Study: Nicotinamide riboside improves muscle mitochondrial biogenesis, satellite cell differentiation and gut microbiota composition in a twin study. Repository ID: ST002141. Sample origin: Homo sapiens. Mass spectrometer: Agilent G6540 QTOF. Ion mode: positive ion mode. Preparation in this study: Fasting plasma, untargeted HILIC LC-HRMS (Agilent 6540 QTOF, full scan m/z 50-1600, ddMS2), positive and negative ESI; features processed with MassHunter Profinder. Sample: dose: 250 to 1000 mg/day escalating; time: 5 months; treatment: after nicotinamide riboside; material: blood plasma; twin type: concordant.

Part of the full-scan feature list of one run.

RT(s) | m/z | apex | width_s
575 | 136.931 | 4.4e2 | 6
575 | 193.974 | 4.2e2 | 21
575 | 124.039 | 3.9e2 | 25
576 | 422.328 | 4.7e2 | 4
576 | 212.144 | 4.1e2 | 7
577 | 325.204 | 5.1e2 | 6
577 | 350.326 | 4.9e2 | 15
578 | 226.159 | 6.5e2 | 14
578 | 372.346 | 4.7e2 | 9
579 | 526.431 | 9.3e2 | 26
580 | 123.084 | 8.5e2 | 4
580 | 165.110 | 4.8e2 | 5
580 | 143.118 | 4.4e2 | 12
580 | 157.171 | 4.3e2 | 3
581 | 149.023 | 1.3e3 | 2
581 | 394.164 | 1.0e3 | 78
582 | 284.297 | 4.8e2 | 5
582 | 408.370 | 4.6e2 | 8
583 | 358.094 | 4.2e2 | 16
583 | 214.254 | 4.1e2 | 4
583 | 225.130 | 5.6e2 | 7
583 | 235.094 | 5.2e2 | 9
583 | 157.133 | 4.5e2 | 7
584 | 279.159 | 8.0e2 | 11
584 | 340.352 | 4.3e2 | 5
584 | 166.122 | 4.3e2 | 6
585 | 172.956 | 6.6e2 | 6
585 | 452.395 | 5.8e2 | 24
585 | 675.676 | 4.9e2 | 16
585 | 239.083 | 5.3e2 | 5
586 | 193.930 | 4.4e2 | 10
586 | 171.149 | 4.3e2 | 8
586 | 141.958 | 1.1e3 | 6
587 | 139.123 | 1.1e3 | 12
587 | 312.362 | 6.7e2 | 21
587 | 284.297 | 6.3e2 | 4
587 | 229.198 | 5.5e2 | 13
587 | 428.336 | 5.2e2 | 26
588 | 178.124 | 4.7e2 | 7
590 | 123.085 | 6.3e2 | 9
590 | 145.074 | 6.1e2 | 5
590 | 316.322 | 5.0e2 | 12
590 | 208.135 | 4.8e2 | 6
591 | 226.160 | 4.5e2 | 12
591 | 413.264 | 4.2e2 | 7
592 | 273.252 | 4.7e2 | 12
592 | 150.112 | 4.0e2 | 12
593 | 235.092 | 3.9e2 | 7
593 | 709.515 | 3.8e2 | 4
593 | 139.049 | 3.8e2 | 16
594 | 212.146 | 5.0e2 | 7
594 | 408.368 | 4.9e2 | 6
594 | 395.168 | 4.1e2 | 7
594 | 325.201 | 4.5e2 | 13
594 | 239.085 | 3.9e2 | 7
595 | 214.182 | 5.1e2 | 9
595 | 124.040 | 4.6e2 | 4
596 | 350.326 | 5.7e2 | 31
596 | 195.185 | 4.5e2 | 15
596 | 346.011 | 4.5e2 | 17
596 | 372.348 | 4.4e2 | 6
597 | 227.174 | 7.3e2 | 9
597 | 322.286 | 4.6e2 | 7
597 | 312.362 | 7.5e2 | 7
597 | 226.176 | 4.9e2 | 4
598 | 336.321 | 7.0e2 | 10
598 | 114.091 | 3.8e2 | 10
599 | 924.015 | 5.4e2 | 42
599 | 103.049 | 5.2e2 | 11
599 | 179.126 | 5.0e2 | 10
599 | 123.087 | 7.2e2 | 3
600 | 146.080 | 4.9e2 | 15
600 | 279.159 | 4.8e2 | 2
601 | 145.076 | 7.2e2 | 16
601 | 136.931 | 5.1e2 | 10
601 | 109.076 | 1.2e3 | 17
601 | 137.070 | 5.2e2 | 18
601 | 124.039 | 4.8e2 | 14
602 | 208.134 | 7.5e2 | 19
602 | 199.144 | 6.8e2 | 12
602 | 203.063 | 4.1e2 | 7
602 | 408.366 | 3.8e2 | 6
603 | 149.023 | 1.2e3 | 7
603 | 394.351 | 8.1e2 | 20
603 | 709.511 | 3.8e2 | 6
604 | 223.155 | 7.5e2 | 12
604 | 111.055 | 6.3e2 | 16
604 | 229.198 | 5.9e2 | 7
605 | 162.126 | 5.3e2 | 7
606 | 384.401 | 7.9e2 | 20
607 | 145.075 | 4.2e2 | 8
607 | 540.448 | 4.2e2 | 6
608 | 419.314 | 6.1e2 | 6
608 | 209.136 | 4.8e2 | 12
609 | 225.130 | 7.7e2 | 8
609 | 369.383 | 3.9e2 | 29
610 | 279.158 | 5.1e2 | 4
610 | 709.511 | 4.1e2 | 5
610 | 114.091 | 4.1e2 | 5
610 | 422.326 | 4.0e2 | 6
610 | 123.084 | 5.6e2 | 10
610 | 155.082 | 3.8e2 | 8
611 | 340.350 | 5.9e2 | 10
612 | 452.398 | 5.7e2 | 4
612 | 166.120 | 4.1e2 | 4
612 | 382.379 | 9.0e2 | 27
612 | 256.175 | 5.8e2 | 16
613 | 279.159 | 5.2e2 | 6
613 | 210.162 | 4.1e2 | 10
615 | 384.403 | 7.7e2 | 19
615 | 336.323 | 6.3e2 | 16
615 | 182.134 | 4.7e2 | 7
615 | 322.284 | 5.2e2 | 20
616 | 146.081 | 5.2e2 | 10
616 | 428.337 | 4.3e2 | 10
617 | 104.071 | 9.9e2 | 5
617 | 235.000 | 7.0e2 | 8
617 | 196.152 | 6.5e2 | 8
617 | 380.335 | 5.6e2 | 16
617 | 166.122 | 4.3e2 | 9
617 | 209.103 | 3.9e2 | 10
618 | 540.442 | 4.9e2 | 5
618 | 135.045 | 3.8e2 | 5
618 | 435.321 | 1.2e3 | 12
618 | 132.102 | 7.7e2 | 31
618 | 384.399 | 5.4e2 | 6
618 | 243.134 | 5.1e2 | 4
619 | 325.202 | 4.2e2 | 16
619 | 924.017 | 5.3e2 | 6
619 | 266.223 | 4.3e2 | 9
620 | 143.117 | 5.7e2 | 39
620 | 139.049 | 5.0e2 | 14
621 | 112.039 | 7.0e2 | 17
621 | 103.050 | 5.3e2 | 28
621 | 496.419 | 4.7e2 | 31
621 | 310.313 | 3.8e2 | 5
621 | 512.414 | 3.8e2 | 20
622 | 223.154 | 1.3e3 | 9
622 | 316.321 | 5.2e2 | 8
622 | 298.223 | 5.0e2 | 5
623 | 168.123 | 2.0e3 | 35
623 | 239.084 | 4.6e2 | 5
623 | 145.076 | 8.2e2 | 19
623 | 227.169 | 5.9e2 | 4
623 | 273.253 | 3.9e2 | 15
623 | 218.984 | 3.9e2 | 9
624 | 281.197 | 9.5e2 | 4
624 | 237.233 | 6.2e2 | 13
624 | 59.048 | 5.1e2 | 6
624 | 279.159 | 4.9e2 | 8
624 | 556.446 | 3.8e2 | 5
624 | 185.128 | 4.2e2 | 7
624 | 110.059 | 4.0e2 | 11
624 | 135.054 | 3.8e2 | 5
625 | 392.288 | 2.3e3 | 130
625 | 89.060 | 6.3e2 | 20
626 | 152.118 | 1.1e3 | 35
626 | 227.173 | 7.6e2 | 12
626 | 114.091 | 5.0e2 | 4
626 | 272.231 | 4.6e2 | 6
626 | 193.931 | 4.1e2 | 15
626 | 212.149 | 1.3e3 | 8
627 | 422.328 | 4.3e2 | 6
627 | 209.138 | 1.0e3 | 9
627 | 408.368 | 3.8e2 | 10
628 | 256.175 | 7.3e2 | 32
628 | 226.164 | 5.2e2 | 4
629 | 157.170 | 3.8e2 | 4
629 | 225.131 | 7.5e2 | 23
629 | 208.136 | 5.8e2 | 5
629 | 196.155 | 5.5e2 | 7
629 | 117.091 | 4.8e2 | 4
629 | 279.164 | 4.1e2 | 5
630 | 208.134 | 7.3e2 | 32
630 | 149.025 | 1.0e3 | 9
630 | 384.403 | 6.1e2 | 12
631 | 145.985 | 5.8e2 | 16
631 | 276.198 | 5.1e2 | 9
631 | 124.039 | 4.0e2 | 22
632 | 211.088 | 6.1e2 | 8
632 | 428.334 | 4.8e2 | 9
633 | 199.130 | 5.3e2 | 15
633 | 197.127 | 5.0e2 | 12
633 | 240.179 | 4.5e2 | 6
634 | 165.112 | 7.5e2 | 34
634 | 142.097 | 7.4e2 | 6
634 | 123.085 | 5.8e2 | 25
634 | 312.241 | 4.4e2 | 5
634 | 227.153 | 4.1e2 | 5
634 | 226.160 | 4.4e2 | 4
634 | 155.082 | 4.3e2 | 13
635 | 119.090 | 1.2e3 | 37
635 | 312.362 | 5.9e2 | 14
635 | 141.066 | 4.8e2 | 10
635 | 182.138 | 5.6e2 | 12
635 | 129.102 | 5.0e2 | 16
636 | 309.227 | 9.0e2 | 9
637 | 199.134 | 5.3e2 | 9
637 | 296.214 | 4.5e2 | 6
637 | 369.382 | 4.2e2 | 5
